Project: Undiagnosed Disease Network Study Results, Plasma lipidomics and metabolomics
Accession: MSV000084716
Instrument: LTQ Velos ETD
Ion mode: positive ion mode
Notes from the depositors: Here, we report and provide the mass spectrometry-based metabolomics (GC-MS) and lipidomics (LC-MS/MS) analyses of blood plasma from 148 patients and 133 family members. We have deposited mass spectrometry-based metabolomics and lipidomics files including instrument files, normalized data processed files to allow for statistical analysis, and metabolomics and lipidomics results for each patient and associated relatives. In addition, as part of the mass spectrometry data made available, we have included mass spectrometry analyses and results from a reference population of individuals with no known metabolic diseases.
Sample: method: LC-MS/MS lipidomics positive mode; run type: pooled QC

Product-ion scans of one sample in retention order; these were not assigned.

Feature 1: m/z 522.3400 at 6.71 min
504.2888 (100); 184.0052 (78); 185.0307 (34); 186.0197 (24); 503.4229 (10); 502.2537 (4); 486.3254 (3); 485.4566 (2); 458.3504 (2)

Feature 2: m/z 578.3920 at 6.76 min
520.3497 (100); 560.3828 (16); 559.5373 (9); 561.3387 (8); 523.2739 (5); 569.6193 (3); 519.5323 (3); 541.5597 (3); 542.4581 (2); 521.3334 (2)

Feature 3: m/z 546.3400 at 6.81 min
184.0733 (100); 104.1068 (43); 185.0770 (34); 186.0778 (23); 546.3464 (18); 105.1101 (13); 528.3358 (8); 124.9997 (3)

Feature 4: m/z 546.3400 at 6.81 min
528.3112 (100); 527.3392 (72); 184.0332 (29); 529.3396 (17); 185.0414 (11); 186.0490 (4); 526.3359 (4)

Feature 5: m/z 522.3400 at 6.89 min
184.0732 (100); 104.1068 (42); 185.0769 (38); 186.0776 (25); 522.3459 (15); 105.1100 (14); 504.3354 (10); 339.2803 (3); 124.9998 (2)

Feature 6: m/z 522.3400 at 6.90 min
504.3354 (100); 503.3666 (33); 184.0447 (23); 185.0558 (10); 186.0608 (5); 502.4222 (3)

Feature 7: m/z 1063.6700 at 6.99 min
544.3617 (100); 543.3559 (98); 542.3483 (69); 520.3640 (39); 484.2798 (19); 623.4868 (16); 647.4417 (14); 483.2725 (12); 485.3456 (10); 502.3910 (9); 526.3531 (8); 534.3671 (7); 624.4922 (6); 625.5163 (6); 535.4998 (3); 536.3440 (3); 558.4870 (2); 1002.6126 (2); 1004.7151 (2)

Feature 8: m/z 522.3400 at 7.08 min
461.2036 (100); 184.0732 (98); 522.3450 (65); 104.1067 (53); 185.0769 (36); 186.0776 (28); 167.9796 (19); 504.3353 (18); 105.1100 (16); 479.2137 (5); 339.2808 (3)

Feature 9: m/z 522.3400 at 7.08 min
461.2061 (100); 504.3384 (98); 184.0533 (15); 185.0522 (6); 502.4119 (4); 186.0434 (4); 462.1840 (3); 167.9710 (3)

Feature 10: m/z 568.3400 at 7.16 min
455.2168 (100); 509.2639 (85); 568.3423 (61); 146.9819 (58); 363.2895 (27); 456.2202 (26); 385.2714 (14); 375.2506 (9); 104.1069 (3); 376.2537 (2)

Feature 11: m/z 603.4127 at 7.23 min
459.2483 (100); 518.3212 (76); 307.0940 (46); 146.9817 (40); 351.1207 (21); 165.0909 (16); 313.2727 (16); 121.0647 (15); 378.2008 (10); 209.1174 (6); 377.1966 (6); 273.1801 (5); 484.2549 (5); 433.2354 (5); 104.1068 (4); 124.9997 (3); 164.9206 (3); 262.0841 (3); 453.0147 (3); 141.1183 (3); 317.3120 (3); 212.8988 (3); 527.4601 (3); 164.9290 (2); 191.0435 (2); 144.9241 (2); 546.4503 (2); 172.0363 (2)

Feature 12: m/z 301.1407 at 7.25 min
283.1668 (100); 255.2140 (28); 213.1297 (18); 240.2459 (17); 284.2344 (15); 241.1057 (15); 273.2350 (13); 245.0594 (12); 227.1767 (10); 171.1548 (9); 163.1298 (7); 175.1193 (7); 257.1379 (6); 186.0036 (6); 244.0204 (6); 187.1911 (6); 154.0142 (5); 173.1423 (5); 232.1761 (4); 118.0869 (4); 160.1045 (4); 269.2545 (3); 96.9999 (3); 271.1458 (3); 243.1702 (3); 168.0993 (3); 105.9347 (2); 201.2074 (2); 154.9354 (2); 266.2068 (2); 254.2583 (2); 198.2473 (2); 231.0377 (2)

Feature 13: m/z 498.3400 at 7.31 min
184.0733 (100); 185.0770 (42); 186.0778 (32); 104.1068 (4); 480.3362 (3); 498.3438 (2)

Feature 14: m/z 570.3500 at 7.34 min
184.0733 (100); 104.1068 (52); 570.3554 (17); 552.3451 (10); 510.2671 (7); 511.2700 (6); 258.1102 (2)

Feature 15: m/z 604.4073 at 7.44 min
460.2507 (100); 519.3245 (67); 146.9816 (40); 104.1066 (32); 184.0728 (31); 459.2485 (17); 314.2765 (17); 437.2008 (11); 485.2664 (11); 421.2871 (8); 268.1313 (6); 351.1217 (6); 313.2728 (6); 544.3329 (6); 364.9952 (4); 247.7207 (4); 499.2353 (3); 467.2803 (3); 380.7311 (3); 448.2914 (3); 111.0773 (3)

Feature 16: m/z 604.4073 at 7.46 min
519.3575 (100); 546.3713 (35); 544.3153 (24); 587.4067 (23); 586.4420 (17); 492.2937 (14); 545.3349 (13); 520.4070 (6); 268.3381 (6); 518.3109 (5); 522.2357 (5); 491.3584 (4); 572.4694 (4); 501.1564 (2); 443.4949 (2); 351.3535 (2); 573.6304 (2); 523.2376 (2); 466.6831 (2); 569.4797 (2)

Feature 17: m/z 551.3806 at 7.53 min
146.9818 (100); 492.3074 (97); 346.3333 (56); 551.3816 (19); 368.3146 (6); 508.2512 (3)

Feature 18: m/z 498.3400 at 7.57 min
184.0733 (100); 104.1068 (39); 185.0770 (37); 186.0777 (26); 498.3460 (14); 105.1101 (13); 480.3359 (8)

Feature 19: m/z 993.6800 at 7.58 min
184.0734 (100); 497.3434 (60); 104.1068 (59); 498.3460 (41); 496.3401 (40); 185.0770 (20); 479.3331 (11); 105.1102 (11); 478.3297 (8); 480.3358 (7); 186.0778 (7); 124.9998 (3); 258.1103 (3)

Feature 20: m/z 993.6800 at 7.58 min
497.3627 (100); 496.3970 (73); 498.3253 (60); 600.4627 (35); 601.4441 (28); 599.4358 (20); 479.3411 (17); 478.3308 (13); 480.3525 (10); 511.3699 (7); 510.3864 (5); 512.3766 (5)

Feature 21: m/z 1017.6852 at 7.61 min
184.0732 (100); 496.3398 (24); 104.1068 (15); 522.3553 (5); 478.3287 (4); 124.9998 (3)

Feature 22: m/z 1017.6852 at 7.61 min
522.3293 (100); 496.3301 (98); 625.4615 (42); 478.3320 (18); 504.3856 (12); 510.3378 (9); 679.4529 (8); 536.3705 (6); 958.6164 (3)

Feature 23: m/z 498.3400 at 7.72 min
184.0733 (100); 104.1068 (47); 185.0770 (39); 186.0777 (31); 498.3457 (18); 105.1101 (16); 480.3358 (10); 315.2794 (3); 106.1104 (2); 125.0000 (2)

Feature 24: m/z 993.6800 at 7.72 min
184.0733 (100); 104.1068 (67); 497.3433 (60); 496.3398 (42); 498.3460 (37); 185.0770 (20); 105.1102 (12); 479.3326 (10); 478.3284 (8); 480.3346 (7); 186.0779 (6); 258.1093 (3)

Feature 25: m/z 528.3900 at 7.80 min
184.0732 (100); 104.1068 (42); 528.3937 (36); 510.3854 (9); 497.3301 (2)

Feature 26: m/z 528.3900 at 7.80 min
511.4044 (100); 510.3940 (31); 184.0748 (26); 512.0081 (2)

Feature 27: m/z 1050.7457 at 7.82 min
184.0734 (100); 104.1069 (61); 529.3996 (58); 522.3556 (58); 511.3890 (10); 504.3453 (10); 258.1101 (3); 124.9998 (3)

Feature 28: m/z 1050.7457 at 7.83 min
529.3400 (100); 522.2910 (99); 632.4088 (34); 625.4058 (33); 511.3461 (15); 504.3041 (15); 543.3188 (7); 536.3636 (7); 528.4913 (3); 523.2766 (3); 991.6171 (2)

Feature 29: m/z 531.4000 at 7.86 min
184.0733 (100); 104.1068 (42); 185.0770 (42); 531.4052 (29); 186.0777 (28); 105.1101 (14); 513.3938 (13); 106.1104 (2)

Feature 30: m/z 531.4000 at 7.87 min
513.3784 (100); 184.0379 (16); 512.4211 (11); 185.0537 (7); 186.0239 (5); 511.3712 (4)

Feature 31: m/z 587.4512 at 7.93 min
529.4136 (100); 569.4003 (11); 555.8187 (7); 570.5756 (7); 551.4719 (4); 556.4404 (3); 463.8931 (2)

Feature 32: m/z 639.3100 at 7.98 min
583.2490 (100); 527.1863 (29); 582.2463 (23); 639.3115 (15); 526.1837 (15); 394.0892 (7); 395.0915 (6); 393.0864 (5); 338.0276 (3); 337.0237 (3); 471.1235 (3); 525.1760 (2)

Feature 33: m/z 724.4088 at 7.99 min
581.2414 (100); 637.3055 (42); 525.1804 (15); 469.1019 (5); 685.3484 (4); 325.3584 (3); 363.2363 (3); 327.2583 (3); 105.0805 (3); 274.2378 (3); 373.8669 (3); 111.9551 (3); 589.0436 (3); 439.1250 (3); 261.3285 (3)

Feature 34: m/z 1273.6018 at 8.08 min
637.2823 (100); 581.2195 (42); 525.1429 (13); 469.0443 (2)

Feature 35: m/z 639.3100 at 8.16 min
583.2494 (100); 527.1864 (30); 582.2466 (21); 639.3119 (15); 526.1838 (13); 394.0896 (8); 395.0915 (7); 393.0864 (5); 338.0275 (3); 337.0239 (3); 471.1236 (2); 470.1199 (2); 339.0283 (2); 525.1841 (2)

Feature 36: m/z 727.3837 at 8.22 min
669.3317 (100); 613.2697 (77); 369.1829 (24); 557.2029 (15); 658.9913 (4); 348.2641 (4); 258.8617 (4); 500.4410 (4); 573.1356 (4); 530.8862 (4); 283.1114 (4); 214.9845 (4); 470.9689 (4); 370.2196 (4); 697.7595 (4); 518.2659 (4); 460.5302 (3); 697.6773 (3); 542.6116 (3); 340.7229 (3); 204.9895 (3); 538.1608 (3); 146.9924 (3)

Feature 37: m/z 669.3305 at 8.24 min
369.1830 (100); 613.2701 (100); 557.2071 (55); 669.3328 (48); 313.1206 (30); 181.0264 (17); 283.1099 (12); 245.0941 (7); 501.1445 (4); 383.1990 (3); 339.1723 (3); 189.0316 (3); 353.1880 (3); 227.0471 (3)

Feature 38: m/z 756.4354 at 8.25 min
669.3320 (100); 613.2695 (96); 369.1826 (51); 557.2067 (27); 313.1201 (10); 181.0263 (3); 283.1094 (3); 670.3404 (3); 614.2791 (2); 245.0937 (2)

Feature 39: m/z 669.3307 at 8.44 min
369.1826 (100); 613.2695 (99); 557.2066 (55); 669.3320 (45); 313.1202 (27); 181.0262 (16); 283.1093 (13); 245.0939 (8); 501.1445 (4); 189.0311 (3); 383.1974 (3); 227.0471 (3); 353.1875 (2); 339.1737 (2); 231.0789 (2)

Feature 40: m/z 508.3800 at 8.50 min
104.0813 (100); 490.3725 (22); 184.0719 (12); 449.4099 (8); 431.3239 (7); 489.4784 (6); 199.0613 (3); 125.0806 (3)
